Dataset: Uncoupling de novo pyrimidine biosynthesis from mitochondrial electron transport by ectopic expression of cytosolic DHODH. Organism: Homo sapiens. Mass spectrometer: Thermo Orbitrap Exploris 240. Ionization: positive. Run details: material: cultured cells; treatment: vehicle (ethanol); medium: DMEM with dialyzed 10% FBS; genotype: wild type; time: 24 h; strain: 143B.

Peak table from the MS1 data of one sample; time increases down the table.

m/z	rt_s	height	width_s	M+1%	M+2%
179.128	89	4.3e5	7	-	-
388.254	89	3.5e5	10	-	-
169.122	89	3.1e5	15	-	-
371.327	89	2.9e5	12	-	-
216.196	89	2.4e5	9	-	-
179.107	89	2.2e5	12	-	-
165.091	89	2.2e5	13	-	-
334.295	89	2.2e5	14	-	-
253.155	89	2.0e5	18	-	-
196.170	89	1.7e5	14	-	-
210.149	89	1.7e5	14	-	-
109.101	89	1.7e5	12	-	-
123.117	89	1.7e5	15	-	-
123.081	89	1.6e5	15	-	-
350.230	89	1.3e5	10	-	-
204.138	89	1.2e5	6	-	-
301.212	89	1.2e5	6	-	-
270.170	89	1.1e5	7	-	-
149.096	89	1.1e5	8	-	-
205.122	89	9.8e4	7	-	-
222.149	89	8.7e4	7	-	-
172.133	90	1.1e6	10	9	-
155.107	90	4.8e5	8	-	-
243.207	90	2.8e5	7	-	-
263.143	90	2.6e5	6	-	-
348.275	90	2.5e5	12	-	-
265.155	90	2.1e5	6	-	-
184.170	90	2.0e5	10	-	-
86.097	90	1.9e5	10	-	-
117.091	90	1.7e5	13	-	-
202.180	90	1.7e5	6	-	-
178.123	90	1.7e5	21	-	-
97.065	90	1.7e5	16	-	-
275.233	90	1.6e5	4	-	-
215.128	90	1.4e5	13	-	-
218.154	90	1.1e5	4	-	-
532.291	90	1.0e5	6	-	-
194.154	90	1.0e5	6	-	-
343.296	91	1.1e6	9	20	-
183.102	91	6.5e5	10	-	-
344.228	91	6.0e5	7	-	-
193.144	91	4.5e5	6	-	-
274.274	91	2.8e5	20	-	-
136.112	91	2.1e5	8	-	-
368.241	91	2.1e5	8	-	-
240.159	91	1.9e5	13	-	-
173.117	91	1.6e5	9	-	-
373.233	91	1.3e5	6	-	-
137.096	91	1.1e5	9	-	-
211.097	91	9.6e4	8	-	-
209.138	91	8.4e4	18	-	-
300.202	92	9.2e5	6	-	-
165.112	92	8.1e5	5	-	-
283.175	92	4.7e5	6	-	-
271.165	92	3.3e5	6	-	-
229.191	92	2.3e5	6	-	-
341.244	92	2.2e5	15	-	-
224.128	92	1.7e5	10	-	-
260.186	92	1.6e5	10	-	-
383.327	92	1.5e5	6	-	-
220.133	92	1.2e5	17	-	-
273.091	92	1.2e5	17	-	-
192.102	92	1.1e5	10	-	-
402.249	92	1.1e5	6	-	-
262.165	92	8.7e4	8	-	-
216.159	93	1.1e6	5	14	-
167.107	93	8.3e5	11	-	-
306.181	93	8.3e5	6	-	-
156.138	93	7.5e5	6	-	-
132.102	93	4.9e5	7	-	-
174.149	93	3.5e5	8	-	-
122.096	93	2.9e5	8	-	-
258.170	93	2.9e5	8	-	-
185.128	93	2.3e5	6	-	-
245.138	93	2.2e5	7	-	-
246.170	93	2.0e5	15	-	-
227.128	93	1.9e5	15	-	-
158.118	93	1.9e5	8	-	-
141.091	93	1.9e5	7	-	-
199.133	93	1.5e5	17	-	-
121.101	93	1.4e5	8	-	-
166.123	93	1.4e5	7	-	-
328.223	93	1.2e5	4	-	-
256.154	93	1.2e5	13	-	-
162.091	93	1.1e5	6	-	-
225.112	93	1.0e5	12	-	-
135.102	93	9.5e4	7	-	-
193.134	93	9.5e4	18	-	-
233.150	94	1.1e6	3	-	-
260.149	94	1.1e6	5	-	-
230.139	94	1.1e6	4	-	-
202.144	94	1.0e6	4	-	-
515.170	94	9.5e5	3	-	-
367.173	94	8.1e5	4	-	-
203.139	94	7.8e5	3	-	-
196.097	94	7.2e5	5	-	-
381.188	94	6.8e5	4	-	-
256.176	94	6.6e5	5	-	-
214.144	94	6.3e5	4	-	-
196.133	94	6.2e5	4	-	-
